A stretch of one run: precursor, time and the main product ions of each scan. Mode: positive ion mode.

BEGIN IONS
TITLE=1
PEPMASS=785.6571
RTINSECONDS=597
184.072 333
185.077 34
221.049 8
507.440 14
509.458 12
529.424 37
543.431 12
563.491 10
743.624 31
785.658 999
END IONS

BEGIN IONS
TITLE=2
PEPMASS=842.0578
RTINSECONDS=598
184.072 150
236.242 136
263.253 65
264.271 180
265.269 303
265.284 72
266.279 130
267.276 65
393.032 79
452.987 141
453.986 85
559.569 220
560.568 377
561.572 94
579.519 160
628.977 100
629.991 999
824.016 718
END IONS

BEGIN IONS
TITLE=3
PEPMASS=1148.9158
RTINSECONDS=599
195.038 7
294.952 11
570.389 12
579.533 319
720.554 205
875.715 8
1085.699 8
1088.877 12
1145.273 6
1148.914 999
END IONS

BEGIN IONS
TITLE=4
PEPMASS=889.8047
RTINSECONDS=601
264.269 100
551.516 58
552.506 59
575.499 108
576.505 267
577.516 511
578.523 999
579.536 90
580.537 263
601.529 109
602.522 166
603.534 95
604.543 171
871.746 46
871.846 103
872.746 354
886.859 60
889.811 555
END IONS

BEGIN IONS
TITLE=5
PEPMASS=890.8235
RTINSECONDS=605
262.253 20
264.267 39
575.500 439
577.517 253
591.499 66
601.521 30
603.533 999
608.593 25
610.497 32
612.602 37
617.514 30
873.750 33
END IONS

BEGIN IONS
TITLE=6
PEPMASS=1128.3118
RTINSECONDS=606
147.063 14
207.031 23
221.085 42
266.997 11
281.051 70
281.076 7
295.101 7
341.020 22
355.067 128
415.028 6
429.085 173
503.106 63
1111.289 23
1124.760 14
1128.318 999
END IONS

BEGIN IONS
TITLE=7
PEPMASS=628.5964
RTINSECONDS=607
189.165 14
195.039 27
250.249 8
252.262 16
262.254 219
264.269 197
280.269 58
282.279 29
390.340 15
628.599 999
END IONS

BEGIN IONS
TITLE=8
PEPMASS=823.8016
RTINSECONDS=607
521.453 71
522.459 161
523.465 358
524.473 619
525.477 782
526.480 488
547.472 108
548.474 407
549.477 999
550.482 856
551.493 332
552.499 251
576.504 260
577.509 752
578.512 681
579.521 70
580.530 94
806.725 82
END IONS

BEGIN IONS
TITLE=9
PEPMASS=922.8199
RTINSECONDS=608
287.236 44
313.252 168
337.274 67
339.289 50
573.488 103
575.504 864
576.506 43
577.514 59
599.502 195
601.517 627
623.503 415
625.518 999
627.535 139
649.518 731
651.534 186
887.748 73
905.758 953
919.852 57
END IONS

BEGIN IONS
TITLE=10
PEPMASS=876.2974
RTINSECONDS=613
265.248 27
573.484 31
574.488 125
575.496 346
576.503 732
577.510 999
578.513 830
579.522 152
580.527 127
599.507 66
600.506 355
601.510 748
602.512 625
603.526 110
604.528 104
840.743 61
858.755 568
874.772 29
END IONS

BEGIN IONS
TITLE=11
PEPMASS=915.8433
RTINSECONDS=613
59.064 202
60.084 82
245.229 42
263.238 78
265.254 84
337.274 61
339.291 71
543.480 41
575.499 66
599.502 948
601.518 999
603.532 319
627.537 42
855.758 42
863.722 46
863.758 57
881.757 198
898.777 74
END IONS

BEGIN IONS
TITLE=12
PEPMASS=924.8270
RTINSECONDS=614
575.503 315
576.505 989
577.510 999
578.520 387
579.525 363
601.518 271
602.522 469
603.526 580
604.538 316
605.541 305
623.500 147
624.507 301
625.510 476
626.521 278
627.527 665
650.522 299
651.527 349
907.767 890
END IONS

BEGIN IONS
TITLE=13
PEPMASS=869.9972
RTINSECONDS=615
250.249 64
264.268 293
265.272 85
543.483 63
554.518 127
586.586 155
587.510 98
587.584 82
587.629 65
588.600 221
589.619 63
599.512 190
601.530 116
866.678 60
866.728 999
866.845 60
866.963 79
867.071 79
END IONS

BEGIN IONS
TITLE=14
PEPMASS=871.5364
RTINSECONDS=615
195.036 223
266.276 38
313.275 123
549.477 54
573.471 166
573.501 332
575.493 546
575.514 222
575.530 166
577.524 999
597.477 113
599.500 812
601.527 311
757.688 191
855.769 135
END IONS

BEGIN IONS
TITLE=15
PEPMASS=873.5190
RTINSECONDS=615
261.222 89
313.275 53
339.289 49
573.486 619
574.490 324
575.501 999
576.505 666
577.517 601
578.522 392
599.503 943
600.506 721
601.517 267
602.519 127
837.732 61
838.736 77
855.742 316
856.745 465
871.000 52
END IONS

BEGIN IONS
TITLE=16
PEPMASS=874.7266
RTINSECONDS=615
261.221 41
263.233 46
573.487 137
574.490 459
575.497 733
576.505 783
577.511 999
578.521 511
579.522 512
599.501 223
600.505 803
601.509 992
602.518 212
603.524 167
605.537 38
839.738 94
856.744 76
857.750 683
END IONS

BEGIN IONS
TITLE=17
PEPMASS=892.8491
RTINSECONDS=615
262.252 85
264.267 92
390.380 9
549.480 9
575.494 9
576.506 10
577.517 102
578.520 10
579.527 17
600.506 9
601.507 21
605.550 12
612.605 199
619.518 8
827.667 10
857.714 10
890.006 9
892.845 999
END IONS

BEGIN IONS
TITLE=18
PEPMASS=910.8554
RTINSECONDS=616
262.253 80
264.269 81
287.238 81
339.290 83
563.500 103
577.518 324
589.518 999
591.534 100
601.516 60
611.503 356
612.609 112
613.518 106
623.503 151
625.517 142
630.619 161
637.516 208
892.845 664
893.756 446
END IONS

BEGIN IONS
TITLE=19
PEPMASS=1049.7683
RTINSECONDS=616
116.966 84
195.035 999
601.520 49
603.533 25
625.506 37
671.503 78
891.697 60
891.747 60
903.744 240
929.784 46
953.760 984
953.820 46
1049.765 747
END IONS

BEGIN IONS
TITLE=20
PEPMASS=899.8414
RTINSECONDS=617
575.503 177
576.507 304
577.518 134
578.522 220
597.486 77
598.491 143
599.502 505
600.506 999
601.518 496
602.521 939
603.534 283
604.537 559
625.518 216
626.521 502
628.537 76
864.749 136
882.760 865
896.924 68
END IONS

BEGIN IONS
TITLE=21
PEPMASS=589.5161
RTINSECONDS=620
69.076 11
81.071 20
95.087 24
97.067 11
135.116 12
175.148 11
195.035 12
201.041 89
263.237 13
265.251 18
395.074 146
589.518 999
END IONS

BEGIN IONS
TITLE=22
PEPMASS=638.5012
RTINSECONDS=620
163.116 30
164.106 41
174.094 31
297.121 32
428.388 62
439.382 28
440.395 32
453.121 32
563.420 88
563.471 40
564.425 52
578.467 28
579.447 128
579.484 48
605.471 33
621.322 33
623.482 34
638.499 999
END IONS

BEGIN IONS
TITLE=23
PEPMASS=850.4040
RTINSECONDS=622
549.485 178
550.491 389
551.500 255
552.506 460
553.511 42
575.502 493
576.506 999
577.514 203
578.520 284
603.532 25
604.537 82
832.748 36
END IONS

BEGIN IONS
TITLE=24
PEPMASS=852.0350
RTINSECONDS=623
549.483 49
550.490 179
551.495 393
552.501 515
553.509 489
554.512 345
575.502 95
576.506 493
577.510 999
578.513 984
579.525 214
580.526 197
604.542 23
605.540 49
606.544 53
834.756 51
END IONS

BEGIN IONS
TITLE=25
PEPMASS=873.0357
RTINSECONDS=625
261.220 46
263.241 27
313.269 31
527.483 35
551.503 47
573.486 154
573.515 32
575.504 999
577.514 186
590.587 80
599.501 675
601.515 244
603.541 49
605.530 54
837.723 70
855.744 340
857.755 55
857.779 35
END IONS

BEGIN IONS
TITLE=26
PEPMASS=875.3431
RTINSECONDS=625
263.237 35
265.253 25
313.273 23
573.486 21
575.503 928
576.508 22
577.518 848
578.524 23
601.518 999
602.524 21
603.531 95
839.747 21
857.759 118
END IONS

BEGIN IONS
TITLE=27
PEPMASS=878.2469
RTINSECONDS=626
263.238 24
265.247 32
313.272 21
575.502 206
576.504 399
577.510 999
578.512 984
579.522 635
580.527 557
601.517 203
602.520 396
603.523 839
604.528 755
605.543 86
606.544 91
842.756 53
860.764 179
875.042 32
END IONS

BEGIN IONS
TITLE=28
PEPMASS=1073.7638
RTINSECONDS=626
597.473 38
876.972 27
879.737 999
905.771 40
1073.778 113
END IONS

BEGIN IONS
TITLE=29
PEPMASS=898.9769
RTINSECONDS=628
261.226 55
264.268 50
287.236 71
313.275 88
551.502 946
575.503 85
577.518 688
599.502 730
601.517 999
603.537 166
616.600 176
625.515 678
627.536 67
634.611 124
863.743 82
868.743 423
881.756 520
895.945 54
END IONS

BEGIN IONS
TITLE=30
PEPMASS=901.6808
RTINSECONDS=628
263.237 29
576.504 41
577.517 148
578.520 209
599.501 204
600.505 338
601.518 563
602.521 999
603.533 464
604.536 815
605.550 62
606.550 100
627.532 141
628.536 279
866.765 74
883.772 42
884.775 436
898.941 46
END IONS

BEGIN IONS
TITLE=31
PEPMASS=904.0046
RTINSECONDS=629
577.515 79
578.517 182
579.522 185
580.528 118
600.506 136
601.510 374
602.519 640
603.525 873
604.531 999
605.541 661
606.545 566
607.556 86
608.558 70
628.536 112
629.541 238
630.546 246
868.772 83
886.783 576
END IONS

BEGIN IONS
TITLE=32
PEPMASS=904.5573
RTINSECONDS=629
577.511 203
578.513 135
579.523 182
580.528 216
601.509 437
602.521 721
603.526 812
604.531 999
605.507 114
605.540 633
606.542 610
608.566 127
628.545 194
629.532 114
630.557 184
868.769 279
886.788 143
887.784 144
END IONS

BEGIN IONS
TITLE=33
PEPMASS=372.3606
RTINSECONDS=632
88.943 91
116.968 372
116.979 280
117.974 140
130.993 37
147.116 157
148.123 118
161.133 123
165.184 125
184.853 132
190.163 45
195.037 625
196.040 999
232.203 49
312.003 114
330.007 558
356.096 244
END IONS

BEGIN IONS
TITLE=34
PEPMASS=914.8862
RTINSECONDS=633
577.516 114
589.519 101
591.534 264
599.503 122
601.518 540
603.537 180
613.519 115
615.534 999
617.549 730
627.531 349
629.549 119
632.635 152
634.646 161
641.553 191
650.641 60
879.787 73
896.881 297
897.796 411
END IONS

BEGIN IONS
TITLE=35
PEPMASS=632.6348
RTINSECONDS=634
252.269 70
264.267 360
282.281 58
368.391 17
614.609 131
632.629 999
END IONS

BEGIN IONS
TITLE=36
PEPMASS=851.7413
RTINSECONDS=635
550.490 33
551.503 311
552.506 544
577.519 505
578.523 999
580.537 24
END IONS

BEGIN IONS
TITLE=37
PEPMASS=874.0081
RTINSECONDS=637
264.264 261
573.475 201
574.501 419
575.504 531
576.502 999
578.518 269
591.532 572
592.519 136
599.512 437
600.505 736
602.516 154
603.551 539
615.623 173
617.602 104
855.732 163
856.741 736
870.712 124
870.766 736
END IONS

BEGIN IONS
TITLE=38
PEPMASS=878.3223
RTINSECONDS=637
265.253 23
575.501 76
576.505 157
577.518 542
578.521 999
579.531 83
580.535 121
603.534 345
604.537 728
605.541 27
606.548 26
860.777 41
END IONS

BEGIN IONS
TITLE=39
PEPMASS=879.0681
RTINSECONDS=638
575.503 36
576.506 137
577.515 419
578.521 915
579.525 999
580.537 129
581.539 134
603.533 158
604.537 602
605.541 758
606.552 22
607.559 35
861.781 61
876.014 30
END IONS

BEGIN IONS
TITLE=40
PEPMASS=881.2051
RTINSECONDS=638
550.491 61
551.493 65
576.507 125
577.511 313
578.520 696
579.526 999
580.529 568
581.533 459
582.541 51
583.545 53
603.527 150
604.531 353
605.537 607
606.540 276
607.545 294
608.568 53
863.798 76
878.805 49
END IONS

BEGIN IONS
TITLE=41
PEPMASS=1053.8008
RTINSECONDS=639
116.967 71
168.983 35
195.035 874
625.516 67
895.767 214
993.611 56
993.847 84
1002.800 113
1018.827 85
1053.810 999
END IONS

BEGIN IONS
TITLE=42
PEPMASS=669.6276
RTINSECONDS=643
95.085 53
135.118 76
147.116 26
148.119 179
162.141 69
204.186 70
205.199 62
219.242 32
243.208 51
245.223 51
369.349 329
369.387 42
370.353 616
370.382 21
371.358 999
372.363 425
372.389 42
669.623 568
END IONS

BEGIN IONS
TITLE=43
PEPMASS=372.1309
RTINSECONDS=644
116.968 89
116.973 415
117.973 403
119.093 180
147.120 150
161.131 105
195.036 593
196.041 999
215.204 61
226.903 93
356.069 78
END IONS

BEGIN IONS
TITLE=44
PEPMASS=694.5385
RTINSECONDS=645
136.118 22
149.135 27
161.132 94
175.147 33
176.154 25
219.211 21
247.242 22
259.227 65
273.254 26
369.351 580
370.355 999
371.359 595
579.534 840
677.606 41
694.536 107
END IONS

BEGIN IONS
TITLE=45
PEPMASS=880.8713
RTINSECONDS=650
551.503 254
577.515 108
578.520 397
579.530 999
580.537 346
581.540 351
605.548 72
606.550 332
607.561 969
635.596 25
END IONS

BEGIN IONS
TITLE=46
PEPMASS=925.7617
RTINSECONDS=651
580.528 31
599.492 10
626.539 21
655.567 22
911.796 376
925.763 999
END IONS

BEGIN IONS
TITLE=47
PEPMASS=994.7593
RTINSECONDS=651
579.530 24
580.543 49
605.562 33
653.545 62
694.572 27
909.782 541
934.486 31
934.544 41
934.745 34
935.801 999
935.855 31
936.777 31
936.796 21
936.834 31
936.881 31
953.704 31
977.869 46
991.720 21
END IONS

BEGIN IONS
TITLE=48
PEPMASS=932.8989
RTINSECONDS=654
602.523 50
603.533 733
604.536 57
605.549 66
606.548 22
607.561 44
608.570 20
609.572 36
629.553 38
630.552 94
631.559 297
632.567 92
633.578 999
634.582 57
635.594 224
659.591 43
915.832 54
END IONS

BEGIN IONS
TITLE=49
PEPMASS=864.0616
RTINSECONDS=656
562.520 35
563.540 491
564.542 999
565.548 21
566.559 64
576.502 30
577.517 116
578.522 250
589.554 369
590.556 770
592.572 29
603.536 24
604.532 33
846.799 254
END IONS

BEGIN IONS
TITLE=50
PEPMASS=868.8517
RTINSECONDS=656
579.532 252
580.537 924
581.539 999
866.034 52
END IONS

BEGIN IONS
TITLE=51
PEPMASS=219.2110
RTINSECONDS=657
67.058 38
77.046 284
81.076 83
91.057 353
98.976 999
107.089 479
121.098 305
121.105 102
135.118 161
159.032 741
203.141 264
219.207 797
END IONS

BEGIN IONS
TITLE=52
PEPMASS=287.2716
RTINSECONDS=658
81.071 113
81.083 227
107.087 174
147.116 102
175.145 999
231.213 128
END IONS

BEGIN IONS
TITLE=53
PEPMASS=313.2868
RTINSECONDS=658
81.071 43
91.056 565
119.089 232
121.106 104
133.101 273
149.025 999
205.091 136
END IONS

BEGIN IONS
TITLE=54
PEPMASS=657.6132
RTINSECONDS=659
147.122 6
161.130 27
243.206 17
257.224 17
289.270 170
309.039 19
309.062 38
369.354 158
370.353 10
580.359 13
592.383 13
640.434 81
655.537 14
657.614 999
END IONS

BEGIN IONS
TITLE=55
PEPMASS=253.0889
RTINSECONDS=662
59.064 301
88.939 27
114.951 30
116.969 751
134.979 49
152.987 27
195.036 999
253.089 61
END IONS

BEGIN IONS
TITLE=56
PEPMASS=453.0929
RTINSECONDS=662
217.019 499
259.066 999
453.095 125
END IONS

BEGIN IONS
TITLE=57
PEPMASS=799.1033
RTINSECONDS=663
217.018 473
411.046 999
587.053 96
605.076 325
799.109 152
END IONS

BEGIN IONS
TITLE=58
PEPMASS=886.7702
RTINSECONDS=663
165.092 203
429.373 152
458.401 41
883.945 12
884.021 8
886.765 999
END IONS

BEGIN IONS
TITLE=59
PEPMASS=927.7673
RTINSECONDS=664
605.544 94
629.518 48
671.532 148
797.631 161
839.627 441
913.813 999
END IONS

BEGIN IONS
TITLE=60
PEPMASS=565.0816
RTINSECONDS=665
116.969 37
195.036 260
268.949 48
310.997 65
329.007 176
353.044 38
371.054 999
565.080 92
END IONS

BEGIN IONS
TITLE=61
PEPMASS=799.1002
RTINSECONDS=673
217.018 609
393.033 24
411.047 999
587.053 83
587.079 22
605.073 295
799.107 132
END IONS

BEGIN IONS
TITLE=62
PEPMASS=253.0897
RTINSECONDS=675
59.065 377
88.937 26
114.954 24
116.969 834
134.979 67
152.990 25
195.036 999
253.089 74
END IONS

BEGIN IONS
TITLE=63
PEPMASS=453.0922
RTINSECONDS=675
217.019 402
259.065 999
453.088 150
END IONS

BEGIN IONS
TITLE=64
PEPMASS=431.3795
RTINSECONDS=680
116.969 243
134.980 38
195.036 771
237.083 999
431.378 28
END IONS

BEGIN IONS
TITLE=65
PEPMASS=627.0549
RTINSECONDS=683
217.018 134
238.254 30
239.000 999
239.026 44
348.874 63
348.898 28
393.036 387
411.060 31
432.979 20
433.026 853
450.977 147
481.901 29
540.881 43
584.942 45
609.044 498
END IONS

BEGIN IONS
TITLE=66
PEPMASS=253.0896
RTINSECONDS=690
59.064 417
88.939 26
114.953 31
116.969 757
134.978 59
152.990 32
195.036 999
253.089 98
END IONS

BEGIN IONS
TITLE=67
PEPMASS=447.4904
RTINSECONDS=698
59.065 185
97.103 170
116.969 186
149.020 294
167.185 178
195.035 938
207.033 198
217.018 152
237.086 159
253.086 658
253.113 219
253.149 164
342.028 446
343.014 925
387.115 135
429.355 999
430.106 143
431.089 143
END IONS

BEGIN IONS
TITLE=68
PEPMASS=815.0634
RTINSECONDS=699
232.989 24
324.908 63
340.903 22
427.012 552
445.027 46
603.027 999
621.039 941
797.056 696
815.068 438
END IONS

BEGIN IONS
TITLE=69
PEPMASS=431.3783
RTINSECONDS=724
116.968 252
134.979 41
195.036 764
237.083 999
431.378 26
END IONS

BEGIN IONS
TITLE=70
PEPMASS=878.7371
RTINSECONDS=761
184.074 11
576.504 8
577.516 75
578.523 58
579.527 96
603.538 14
604.536 39
605.544 84
622.483 7
684.507 6
878.727 999
END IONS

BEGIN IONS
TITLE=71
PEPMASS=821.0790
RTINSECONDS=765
217.018 81
238.999 472
353.043 23
393.036 657
394.048 21
433.027 779
450.979 116
540.886 66
584.947 49
609.046 762
626.995 999
627.051 451
761.042 22
803.066 739
821.080 247
END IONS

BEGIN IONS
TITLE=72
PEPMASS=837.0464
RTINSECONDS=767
393.036 122
448.994 720
643.022 484
819.042 999
837.051 161
END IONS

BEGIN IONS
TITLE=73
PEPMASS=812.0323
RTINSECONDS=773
441.987 129
515.899 36
531.896 20
575.958 30
618.002 999
812.031 233
END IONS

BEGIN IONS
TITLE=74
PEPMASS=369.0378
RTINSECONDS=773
116.970 766
116.992 65
128.971 103
134.980 105
152.988 37
156.997 113
193.019 586
195.034 431
195.045 126
206.876 43
266.934 246
326.993 436
351.029 692
369.033 999
END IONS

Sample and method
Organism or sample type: Homo sapiens
Method: QTOF positive mode
Material: plasma
Study: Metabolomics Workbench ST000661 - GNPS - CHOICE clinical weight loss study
